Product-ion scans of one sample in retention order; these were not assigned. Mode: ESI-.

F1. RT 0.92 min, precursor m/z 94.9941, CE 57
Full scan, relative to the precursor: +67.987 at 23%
58.5695 <0.38>
88.4103 <0.41>
89.7713 <0.52>
94.9940 <1.00>

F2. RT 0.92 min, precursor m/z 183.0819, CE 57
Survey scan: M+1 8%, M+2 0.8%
68.9945 <0.09>
94.9160 <0.15>
112.9851 <0.06>
113.0997 <0.03>
118.1156 <0.04>
138.9063 <0.06>
139.0918 <1.00>
183.0819 <0.99>

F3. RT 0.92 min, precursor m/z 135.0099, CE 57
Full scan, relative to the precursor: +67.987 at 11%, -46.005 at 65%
56.3161 <1.00>
61.3288 <0.89>
68.3087 <0.84>
79.9683 <0.84>
106.6480 <0.88>
118.4606 <0.90>
128.5782 <0.83>

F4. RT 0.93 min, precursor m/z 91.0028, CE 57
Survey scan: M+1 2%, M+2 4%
58.4396 <0.96>
77.8508 <1.00>

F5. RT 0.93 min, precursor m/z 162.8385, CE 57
50.1173 <0.04>
55.5313 <0.04>
56.4218 <0.04>
92.9951 <0.04>
97.3231 <0.04>
118.9921 <0.06>
162.8386 <1.00>

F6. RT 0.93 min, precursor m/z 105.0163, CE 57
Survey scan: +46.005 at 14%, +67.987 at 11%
65.8162 <0.80>
69.4728 <0.76>
69.9115 <0.85>
72.5596 <0.75>
100.0597 <0.76>
100.5090 <1.00>

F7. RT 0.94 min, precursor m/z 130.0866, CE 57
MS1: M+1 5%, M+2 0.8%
51.4056 <0.07>
63.4058 <0.07>
67.3022 <0.06>
100.1875 <0.07>
104.9327 <0.07>
112.3235 <0.06>
113.2030 <0.07>
130.0864 <1.00>

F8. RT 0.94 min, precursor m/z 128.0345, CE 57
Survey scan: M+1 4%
77.9147 <0.10>
78.3865 <0.09>
128.0342 <1.00>

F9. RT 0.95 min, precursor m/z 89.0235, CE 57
50.0092 <0.33>
51.5766 <0.33>
89.0236 <1.00>

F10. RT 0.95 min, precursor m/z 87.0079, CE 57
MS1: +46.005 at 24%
78.1275 <1.00>

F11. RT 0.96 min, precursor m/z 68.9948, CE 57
50.4931 <0.04>
52.5061 <0.05>
68.9948 <1.00>

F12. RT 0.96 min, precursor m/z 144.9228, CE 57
57.9830 <0.25>
87.0077 <0.62>
104.9278 <0.30>
115.9198 <1.00>
116.0851 <0.31>
118.0314 <0.28>
137.9817 <0.27>

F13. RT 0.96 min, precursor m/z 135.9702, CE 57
74.5115 <0.20>
89.7939 <0.21>
135.9702 <1.00>

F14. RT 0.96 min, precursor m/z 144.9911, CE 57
50.3628 <0.23>
56.3845 <0.18>
59.5169 <0.19>
79.8486 <0.20>
87.0078 <0.53>
115.9200 <1.00>

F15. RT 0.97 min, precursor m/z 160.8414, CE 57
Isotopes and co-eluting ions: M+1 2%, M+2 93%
99.9248 <0.06>
116.9278 <0.36>
142.9248 <0.05>
160.8416 <1.00>

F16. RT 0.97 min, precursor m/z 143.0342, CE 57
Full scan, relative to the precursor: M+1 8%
53.7947 <0.97>
56.2832 <0.76>
57.0334 <0.92>
57.4832 <0.85>
73.5539 <1.00>
101.2274 <0.90>
101.5140 <0.98>

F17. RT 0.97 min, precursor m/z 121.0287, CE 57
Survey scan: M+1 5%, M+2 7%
55.5039 <0.14>
56.5427 <0.16>
60.3721 <0.14>
68.7653 <0.18>
97.9670 <0.16>
106.5319 <0.17>
121.0287 <1.00>

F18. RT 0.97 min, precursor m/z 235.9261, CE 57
77.1078 <0.81>
148.1042 <1.00>
156.1337 <0.78>
228.7412 <0.81>

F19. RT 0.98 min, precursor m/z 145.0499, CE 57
54.0864 <0.21>
66.3542 <0.20>
87.0078 <0.76>
101.6392 <0.22>
115.9200 <1.00>
140.2601 <0.22>

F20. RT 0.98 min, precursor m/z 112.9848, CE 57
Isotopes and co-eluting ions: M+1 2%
68.9948 <1.00>
112.9852 <0.03>

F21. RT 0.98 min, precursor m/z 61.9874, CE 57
61.9874 <1.00>

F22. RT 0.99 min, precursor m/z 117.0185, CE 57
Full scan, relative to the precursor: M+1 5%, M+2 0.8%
73.0286 <1.00>
99.0078 <0.10>
99.9249 <0.83>
117.0185 <0.15>

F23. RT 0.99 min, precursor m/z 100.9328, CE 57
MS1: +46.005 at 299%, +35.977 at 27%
58.2597 <0.63>
60.1401 <0.57>
100.9330 <1.00>

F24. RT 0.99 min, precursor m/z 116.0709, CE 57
56.1724 <0.07>
57.2071 <0.08>
64.6821 <0.08>
99.9249 <1.00>
116.0708 <0.51>

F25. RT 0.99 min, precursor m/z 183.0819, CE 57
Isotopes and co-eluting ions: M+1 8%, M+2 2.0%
54.0372 <0.05>
61.0753 <0.06>
68.9948 <0.13>
75.9462 <0.05>
94.9160 <0.23>
100.0305 <0.05>
112.9847 <0.09>
116.9949 <0.06>
138.9064 <0.12>
139.0919 <0.94>
183.0818 <1.00>

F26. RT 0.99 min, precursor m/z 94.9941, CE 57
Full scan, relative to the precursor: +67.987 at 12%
60.8908 <0.23>
61.9314 <0.26>
94.9942 <1.00>

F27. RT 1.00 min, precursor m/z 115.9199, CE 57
55.9986 <0.08>
99.9250 <0.68>
115.9198 <1.00>

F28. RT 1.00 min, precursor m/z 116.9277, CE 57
73.0286 <0.93>
99.9248 <0.71>
100.9248 <0.07>
116.9277 <1.00>

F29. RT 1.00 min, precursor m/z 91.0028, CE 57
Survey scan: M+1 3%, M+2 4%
76.9643 <0.90>
76.9786 <1.00>
85.6651 <0.88>

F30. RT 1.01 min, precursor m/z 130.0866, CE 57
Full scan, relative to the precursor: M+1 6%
53.7244 <0.07>
130.0867 <1.00>

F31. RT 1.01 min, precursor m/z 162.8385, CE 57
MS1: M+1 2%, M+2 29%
51.7545 <0.04>
60.0608 <0.05>
94.1571 <0.05>
111.6212 <0.04>
117.9543 <0.04>
121.6094 <0.04>
132.4818 <0.04>
162.8384 <1.00>

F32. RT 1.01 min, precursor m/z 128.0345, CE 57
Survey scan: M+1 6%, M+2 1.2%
64.9835 <0.11>
70.0814 <0.12>
128.0345 <1.00>

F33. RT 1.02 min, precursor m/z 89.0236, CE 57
59.8260 <0.29>
87.2404 <0.34>
89.0236 <1.00>

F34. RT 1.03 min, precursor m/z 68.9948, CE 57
51.6757 <0.04>
68.9948 <1.00>

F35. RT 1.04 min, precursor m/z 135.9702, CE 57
61.7873 <0.19>
93.5915 <0.22>
113.6126 <0.21>
135.9705 <1.00>

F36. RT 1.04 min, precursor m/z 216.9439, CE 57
315.3995 <0.73>
430.3977 <0.64>
687.8000 <0.70>
735.9648 <0.72>
1768.9390 <1.00>
2027.5875 <0.90>

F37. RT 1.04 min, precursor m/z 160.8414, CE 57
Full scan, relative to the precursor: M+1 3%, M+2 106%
50.0536 <0.05>
99.9247 <0.08>
116.9276 <0.23>
160.8415 <1.00>

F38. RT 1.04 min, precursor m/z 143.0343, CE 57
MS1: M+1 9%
50.4711 <0.89>
52.2245 <0.92>
63.3972 <0.89>
63.7391 <0.93>
66.8804 <0.95>
70.1204 <1.00>
75.3843 <0.93>
113.9637 <0.97>

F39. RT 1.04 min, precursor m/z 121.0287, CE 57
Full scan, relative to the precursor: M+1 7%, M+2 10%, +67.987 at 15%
52.2433 <0.17>
65.1459 <0.15>
70.2496 <0.16>
71.0344 <0.17>
73.2566 <0.19>
95.3503 <0.16>
100.7595 <0.20>
121.0285 <1.00>

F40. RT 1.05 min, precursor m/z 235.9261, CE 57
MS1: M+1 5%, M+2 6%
52.7585 <0.98>
81.8865 <0.99>
96.8255 <1.00>
112.7751 <0.92>
115.1469 <0.98>
150.1226 <1.00>

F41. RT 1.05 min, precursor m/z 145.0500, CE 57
87.0080 <0.52>
97.1261 <0.22>
100.9530 <0.34>
115.9199 <1.00>
126.9391 <0.19>

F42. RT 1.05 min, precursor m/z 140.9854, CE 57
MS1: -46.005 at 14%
100.1529 <1.00>
114.2709 <0.90>
122.0450 <0.92>

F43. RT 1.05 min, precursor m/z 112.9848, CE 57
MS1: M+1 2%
68.9948 <1.00>
112.9850 <0.04>

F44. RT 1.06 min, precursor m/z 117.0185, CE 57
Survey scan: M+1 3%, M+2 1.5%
73.0286 <0.72>
79.0509 <0.06>
99.0078 <0.08>
99.9250 <1.00>
100.9251 <0.08>
117.0182 <0.08>

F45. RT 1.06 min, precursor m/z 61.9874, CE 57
61.9874 <1.00>

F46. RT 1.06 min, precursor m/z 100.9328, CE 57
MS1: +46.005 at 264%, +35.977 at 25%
70.7116 <0.46>
74.1827 <0.48>
77.1383 <0.44>
100.9327 <1.00>

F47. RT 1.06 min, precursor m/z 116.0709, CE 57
77.8805 <0.08>
99.9249 <1.00>
116.0708 <0.43>

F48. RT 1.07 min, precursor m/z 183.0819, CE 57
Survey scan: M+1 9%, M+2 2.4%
68.9948 <0.30>
94.9161 <0.53>
112.9846 <0.30>
116.0974 <0.10>
116.9950 <0.13>
138.9064 <0.22>
139.0917 <0.75>
183.0816 <1.00>

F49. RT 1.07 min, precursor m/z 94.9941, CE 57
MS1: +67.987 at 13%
50.2616 <0.20>
51.8460 <0.23>
55.6953 <0.20>
70.3983 <0.21>
70.9220 <0.20>
73.2707 <0.25>
74.2429 <0.20>
76.9691 <0.30>
94.9941 <1.00>

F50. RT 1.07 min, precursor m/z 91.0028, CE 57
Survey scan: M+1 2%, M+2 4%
69.0495 <0.89>
82.2078 <1.00>

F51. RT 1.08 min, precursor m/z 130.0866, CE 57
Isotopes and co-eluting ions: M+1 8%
50.3642 <0.09>
85.3341 <0.09>
117.9077 <0.08>
130.0865 <1.00>

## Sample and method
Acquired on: Thermo Q Exactive HF hybrid Orbitrap
Study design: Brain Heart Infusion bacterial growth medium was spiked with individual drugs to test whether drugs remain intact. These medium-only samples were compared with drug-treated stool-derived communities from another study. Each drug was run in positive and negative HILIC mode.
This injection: run type: blank
Data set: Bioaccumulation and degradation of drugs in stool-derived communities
